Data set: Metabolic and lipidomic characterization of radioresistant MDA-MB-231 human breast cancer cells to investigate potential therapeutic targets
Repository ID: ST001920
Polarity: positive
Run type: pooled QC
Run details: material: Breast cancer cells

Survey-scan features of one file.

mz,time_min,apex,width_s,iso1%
746.8,0.77,2.4e4,2,56
703.8,0.77,2.0e4,2,-
607.1,0.77,1.8e4,2,-
592.7,0.77,3.4e4,12,-
504.6,0.77,2.2e4,4,-
804.6,0.77,3.6e4,3,-
718.4,0.77,3.1e4,4,-
896.7,0.77,3.0e4,1,60
836.7,0.77,2.8e4,1,-
824.6,0.77,2.6e4,9,-
833.8,0.77,2.2e4,4,-
827.8,0.77,2.2e4,2,-
1020.2,0.77,1.9e4,3,-
782.7,0.77,3.4e4,2,79
721.4,0.77,2.6e4,5,61
1037.1,0.77,2.4e4,2,-
616.9,0.77,2.1e4,9,-
830.6,0.77,1.9e4,3,-
984.4,0.77,1.9e4,2,-
746.5,0.78,3.6e4,5,-
668.2,0.78,2.2e4,2,-
628.9,0.78,2.2e4,14,-
806.4,0.78,2.0e4,2,-
575.5,0.78,1.8e4,2,-
626.7,0.78,2.8e4,3,-
625.0,0.78,2.8e4,15,-
576.7,0.78,2.5e4,8,-
825.9,0.78,2.2e4,4,-
894.8,0.78,1.9e4,4,-
814.8,0.78,1.8e4,1,-
639.8,0.78,1.8e4,1,-
825.8,0.78,2.3e4,5,-
777.0,0.78,2.0e4,2,-
564.2,0.79,3.0e4,7,-
832.9,0.79,2.8e4,8,-
810.8,0.79,2.6e4,8,-
1169.4,0.79,2.2e4,4,-
685.6,0.79,2.0e4,12,-
1038.2,0.79,1.9e4,7,-
578.0,0.79,3.3e4,10,-
834.3,0.79,2.5e4,7,-
744.4,0.79,2.3e4,5,-
766.4,0.79,2.1e4,5,-
600.5,0.79,1.9e4,14,-
610.4,0.79,3.6e4,3,-
610.2,0.79,3.6e4,15,-
748.3,0.79,2.7e4,3,-
576.3,0.79,2.6e4,7,-
805.6,0.79,2.2e4,3,-
1088.2,0.79,2.1e4,1,50
562.8,0.79,2.9e4,3,-
735.2,0.79,2.4e4,3,-
811.7,0.79,1.9e4,2,-
537.1,0.79,1.9e4,8,-
687.9,0.79,1.9e4,3,-
839.8,0.79,1.8e4,1,-
832.6,0.80,2.3e4,4,-
895.1,0.80,2.1e4,4,-
580.3,0.80,2.1e4,13,-
1033.7,0.80,2.0e4,2,-
522.5,0.80,1.8e4,7,-
834.2,0.80,2.9e4,19,82
614.9,0.80,2.5e4,6,-
811.0,0.80,2.2e4,7,80
959.1,0.80,1.8e4,1,-
796.7,0.80,2.6e4,1,-
718.4,0.80,2.6e4,6,-
812.6,0.80,2.0e4,2,-
897.7,0.80,2.0e4,1,-
679.7,0.80,1.8e4,2,-
1015.6,0.80,1.8e4,1,-
585.1,0.80,2.4e4,9,-
623.1,0.80,2.1e4,10,-
808.5,0.80,2.8e4,5,-
579.3,0.80,2.7e4,5,-
590.9,0.80,2.3e4,7,62
986.6,0.80,2.2e4,3,-
1035.0,0.80,2.2e4,6,-
580.2,0.80,2.0e4,2,-
768.5,0.81,3.0e4,4,-
627.0,0.81,3.0e4,5,59
706.6,0.81,2.4e4,3,-
733.2,0.81,2.3e4,1,-
773.2,0.81,1.9e4,2,-
734.1,0.81,1.9e4,2,-
830.9,0.81,2.0e4,2,-
596.8,0.81,2.4e4,3,-
533.2,0.81,2.3e4,8,-
1037.5,0.81,2.1e4,2,-
707.0,0.81,1.8e4,5,-
614.5,0.81,1.8e4,2,-
732.2,0.81,3.2e4,2,-
774.8,0.81,2.8e4,6,58
484.9,0.81,2.0e4,2,-
792.5,0.81,2.0e4,7,-
669.9,0.81,1.8e4,1,-
794.4,0.81,2.1e4,13,-
783.8,0.81,2.1e4,2,-
1015.2,0.81,2.0e4,1,-
790.4,0.82,2.7e4,5,-
611.8,0.82,2.6e4,2,-
748.6,0.82,2.6e4,3,54
1039.8,0.82,1.9e4,3,-
631.0,0.82,1.9e4,5,-
799.6,0.82,2.9e4,2,-
790.2,0.82,2.5e4,4,-
1169.1,0.82,2.5e4,3,-
508.4,0.82,2.3e4,2,-
821.3,0.82,3.0e4,3,-
799.0,0.82,2.8e4,5,-
896.8,0.82,2.6e4,3,-
1014.6,0.82,2.3e4,3,-
585.2,0.82,2.3e4,5,-
670.5,0.82,1.8e4,8,-
624.2,0.82,1.8e4,5,-
986.4,0.82,2.5e4,9,-
641.0,0.82,2.3e4,3,-
827.1,0.82,2.2e4,3,-
591.0,0.82,2.1e4,3,-
648.9,0.82,2.0e4,1,-
1009.2,0.82,3.7e4,5,-
615.0,0.82,3.0e4,4,-
895.7,0.82,2.7e4,10,-
943.6,0.82,2.7e4,3,-
798.5,0.82,2.5e4,7,-
796.5,0.82,2.4e4,6,-
835.1,0.82,2.3e4,12,-
641.1,0.82,2.2e4,11,-
826.0,0.82,2.1e4,4,-
744.5,0.82,2.0e4,5,-
1169.4,0.82,2.0e4,4,-
746.5,0.83,3.8e4,3,-
896.0,0.83,3.1e4,7,-
794.5,0.83,2.2e4,4,-
822.8,0.83,2.2e4,4,-
565.2,0.83,2.0e4,6,-
608.9,0.83,3.5e4,9,-
733.5,0.83,3.2e4,8,-
799.8,0.83,3.1e4,12,-
1036.3,0.83,2.6e4,8,85
833.2,0.83,2.4e4,4,-
1045.0,0.83,2.2e4,2,68
1026.7,0.83,1.9e4,3,-
798.4,0.83,3.1e4,4,-
784.3,0.83,3.1e4,3,-
563.9,0.83,2.3e4,1,-
812.5,0.83,2.3e4,10,76
805.2,0.83,3.6e4,7,58
795.6,0.83,2.3e4,10,-
614.1,0.83,1.8e4,3,-
734.6,0.83,3.5e4,9,-
625.0,0.83,3.2e4,9,-
593.2,0.83,2.8e4,4,-
720.1,0.83,2.8e4,1,-
747.5,0.83,2.3e4,12,-
797.7,0.83,2.2e4,5,-
776.4,0.83,2.2e4,18,-
772.5,0.83,2.1e4,3,-
566.4,0.83,2.0e4,2,-
597.1,0.83,1.9e4,2,-
634.1,0.83,1.9e4,3,-
808.3,0.84,2.4e4,1,-
590.7,0.84,2.1e4,3,-
1033.3,0.84,2.0e4,3,-
622.5,0.84,2.0e4,2,-
1085.4,0.84,3.5e4,1,-
833.9,0.84,2.5e4,4,-
795.3,0.84,2.0e4,10,-
627.8,0.84,2.0e4,8,-
706.5,0.84,3.2e4,6,-
808.5,0.84,2.8e4,10,-
522.2,0.84,2.1e4,7,-
791.3,0.84,1.9e4,5,-
895.6,0.84,3.4e4,8,-
627.1,0.84,2.6e4,6,-
805.6,0.84,2.1e4,2,-
826.1,0.84,1.9e4,1,83
1007.9,0.84,1.9e4,1,-
817.1,0.84,3.5e4,11,-
578.4,0.84,3.4e4,11,-
592.9,0.84,2.7e4,4,-
785.2,0.84,2.4e4,0,-
791.0,0.84,2.2e4,15,-
780.3,0.84,1.9e4,10,-
562.5,0.85,2.4e4,1,-
1055.0,0.85,2.2e4,1,-
894.8,0.85,2.2e4,4,-
1041.4,0.85,2.0e4,3,-
685.2,0.85,2.0e4,11,-
806.5,0.85,1.9e4,2,-
1039.4,0.85,1.8e4,3,95
577.2,0.85,3.3e4,7,-
748.4,0.85,2.2e4,2,-
812.1,0.85,2.0e4,4,-
624.5,0.85,2.0e4,6,-
777.2,0.85,1.8e4,10,-
793.3,0.85,1.8e4,3,-
480.6,0.85,1.8e4,5,-
768.5,0.85,2.5e4,5,61
823.6,0.85,2.2e4,8,-
613.5,0.85,2.2e4,2,-
688.0,0.85,1.9e4,4,-
817.2,0.85,3.7e4,6,-
805.3,0.85,3.0e4,2,-
706.7,0.85,2.1e4,2,-
535.1,0.85,1.8e4,4,-
814.9,0.85,3.7e4,10,-
816.2,0.85,3.1e4,7,-
985.5,0.85,2.8e4,8,-
1071.7,0.85,2.5e4,2,-
704.4,0.85,2.4e4,9,-
987.5,0.85,1.8e4,2,-
615.3,0.85,1.8e4,2,-
703.5,0.86,2.7e4,10,-
1015.5,0.86,2.4e4,7,-
775.7,0.86,2.3e4,9,-
776.7,0.86,2.2e4,11,-
835.5,0.86,2.2e4,3,-
770.4,0.86,1.9e4,3,-
793.5,0.86,1.8e4,1,-
822.3,0.86,2.3e4,4,-
809.3,0.86,1.9e4,5,-
897.0,0.86,1.8e4,2,-
684.1,0.86,2.2e4,11,-
757.8,0.86,2.1e4,3,-
820.5,0.86,3.5e4,1,-
783.5,0.86,2.7e4,7,-
822.9,0.86,2.6e4,9,-
833.9,0.86,2.2e4,9,-
595.2,0.87,3.6e4,2,-
822.8,0.87,3.0e4,10,-
686.0,0.87,2.2e4,4,-
718.9,0.87,1.9e4,3,-
718.0,0.87,1.9e4,2,-
719.5,0.87,2.4e4,9,-
575.9,0.87,2.3e4,6,-
843.2,0.87,2.2e4,6,-
611.6,0.87,2.0e4,3,-
591.9,0.87,2.0e4,7,-
747.7,0.87,1.9e4,4,-
1040.6,0.87,1.9e4,4,-
832.3,0.87,2.5e4,9,-
622.8,0.87,2.2e4,10,-
681.2,0.87,2.1e4,2,-
1057.6,0.87,2.0e4,3,-
1039.2,0.87,1.9e4,17,77
565.1,0.87,2.2e4,4,-
772.8,0.87,2.1e4,9,-
769.0,0.87,2.1e4,4,-
841.0,0.87,2.1e4,3,-
623.0,0.87,2.1e4,6,-
537.2,0.87,2.0e4,3,-
608.2,0.87,2.7e4,8,-
830.5,0.87,2.0e4,5,-
1041.0,0.87,1.9e4,3,-
632.8,0.87,1.8e4,8,-
576.6,0.88,2.6e4,10,-
798.9,0.88,2.5e4,4,-
734.1,0.88,2.4e4,7,-
759.7,0.88,2.4e4,1,-
1007.4,0.88,2.1e4,5,-
744.4,0.88,2.0e4,7,-
841.3,0.88,1.8e4,1,-
816.9,0.88,3.0e4,2,-
782.6,0.88,2.8e4,7,-
579.8,0.88,2.5e4,6,59
944.0,0.88,2.4e4,8,68
835.2,0.88,2.3e4,7,73
719.6,0.88,2.2e4,2,-
721.4,0.88,2.2e4,5,-
796.2,0.88,2.2e4,3,-
562.4,0.88,2.1e4,1,-
1044.4,0.88,1.8e4,3,-
615.5,0.88,1.8e4,5,-
843.8,0.88,1.8e4,2,-
1009.6,0.88,3.1e4,1,-
810.5,0.88,3.0e4,10,-
610.6,0.88,2.9e4,1,-
1034.8,0.88,2.4e4,6,-
821.4,0.88,2.4e4,10,-
1042.6,0.88,2.4e4,7,-
590.8,0.88,2.0e4,5,-
1155.2,0.88,1.9e4,2,89
566.9,0.88,1.9e4,1,-
758.2,0.88,3.4e4,3,-
1168.3,0.88,2.4e4,11,-
1044.1,0.88,2.2e4,6,-
808.9,0.88,1.9e4,1,-
703.5,0.88,2.2e4,4,-
504.5,0.88,2.1e4,4,-
624.8,0.88,2.1e4,1,-
641.3,0.88,2.0e4,2,-
774.3,0.89,2.7e4,4,-
811.6,0.89,2.3e4,10,-
762.4,0.89,3.1e4,5,-
790.1,0.89,2.7e4,7,-
748.4,0.89,2.3e4,9,-
580.1,0.89,2.0e4,7,-
564.5,0.89,1.9e4,6,-
834.3,0.89,1.8e4,1,-
677.3,0.89,1.8e4,2,-
831.1,0.89,2.6e4,7,-
718.3,0.89,2.5e4,3,-
797.2,0.89,2.5e4,4,-
806.6,0.89,2.1e4,4,-
617.2,0.89,2.0e4,7,-
606.9,0.89,2.0e4,7,-
706.8,0.89,1.9e4,1,-
704.6,0.89,2.9e4,4,-
810.3,0.89,2.4e4,12,-
611.5,0.89,2.3e4,4,-
598.7,0.89,2.2e4,6,-
792.3,0.89,2.2e4,11,-
733.8,0.89,2.7e4,2,-
607.5,0.89,2.5e4,1,-
576.9,0.89,2.2e4,1,-
812.2,0.89,2.2e4,4,-
757.9,0.89,2.1e4,2,-
689.8,0.89,2.0e4,1,-
1168.5,0.90,2.6e4,7,-
735.7,0.90,2.1e4,3,-
643.4,0.90,2.1e4,1,-
792.6,0.90,1.9e4,4,-
842.1,0.90,1.9e4,3,-
484.8,0.90,1.8e4,6,-
815.2,0.90,3.0e4,1,-
1036.0,0.90,2.8e4,7,73
687.2,0.90,1.9e4,7,-
824.7,0.90,2.7e4,10,-
834.2,0.90,1.9e4,4,-
480.6,0.90,1.9e4,4,-
782.6,0.90,3.3e4,3,-
564.1,0.90,2.8e4,13,-
591.3,0.90,2.1e4,2,-
1057.0,0.90,2.0e4,4,-
824.5,0.90,1.9e4,3,-
532.3,0.90,3.7e4,4,-
775.1,0.90,2.7e4,6,-
730.5,0.90,2.7e4,4,-
718.6,0.90,2.5e4,8,-
808.8,0.90,2.4e4,13,-
1038.8,0.90,2.0e4,5,-
763.7,0.90,1.9e4,9,-
811.3,0.91,2.1e4,7,-
1042.0,0.91,2.0e4,2,-
579.0,0.91,3.7e4,7,55
806.2,0.91,2.1e4,7,63
707.5,0.91,2.0e4,7,-
1071.5,0.91,1.9e4,1,-
817.8,0.91,2.8e4,5,-
576.8,0.91,2.6e4,4,-
606.8,0.91,2.4e4,12,-
833.1,0.91,2.2e4,2,-
564.5,0.91,2.0e4,2,-
1033.9,0.91,1.8e4,2,-
609.0,0.91,3.4e4,11,-
796.4,0.91,2.5e4,25,-
677.0,0.91,1.8e4,2,-
768.5,0.91,3.4e4,6,44
762.4,0.91,3.3e4,3,-
1008.9,0.91,3.2e4,1,-
593.9,0.91,2.7e4,5,-
680.0,0.91,2.4e4,4,-
616.8,0.91,2.3e4,8,-
641.2,0.91,2.3e4,13,-
592.5,0.92,3.0e4,11,-
1036.9,0.92,3.0e4,4,-
774.8,0.92,2.8e4,12,-
784.4,0.92,2.6e4,1,-
1035.7,0.92,2.4e4,4,-
896.4,0.92,2.4e4,11,-
986.5,0.92,2.2e4,4,-
640.0,0.92,2.0e4,5,-
773.1,0.92,1.9e4,3,-
744.5,0.92,1.9e4,7,-
485.0,0.92,1.8e4,5,-
612.3,0.92,1.9e4,2,-
585.3,0.92,1.9e4,2,-
1043.1,0.92,1.9e4,2,-
812.9,0.92,1.8e4,3,-
730.7,0.92,1.8e4,3,-
576.8,0.92,2.9e4,13,-
796.0,0.92,2.8e4,4,-
625.1,0.92,2.6e4,6,-
720.7,0.92,3.6e4,6,-
733.6,0.92,3.3e4,7,-
816.1,0.92,3.2e4,7,-
814.7,0.92,3.0e4,7,-
842.9,0.92,2.2e4,4,-
986.7,0.92,2.2e4,8,-
826.1,0.92,2.1e4,5,-
768.2,0.92,2.0e4,3,-
692.7,0.92,1.9e4,1,-
684.6,0.92,1.9e4,4,-
758.2,0.92,3.3e4,1,-
734.2,0.92,3.0e4,1,57
532.1,0.93,3.8e4,9,-
814.5,0.93,2.9e4,7,-
799.1,0.93,2.7e4,11,-
776.6,0.93,2.3e4,5,62
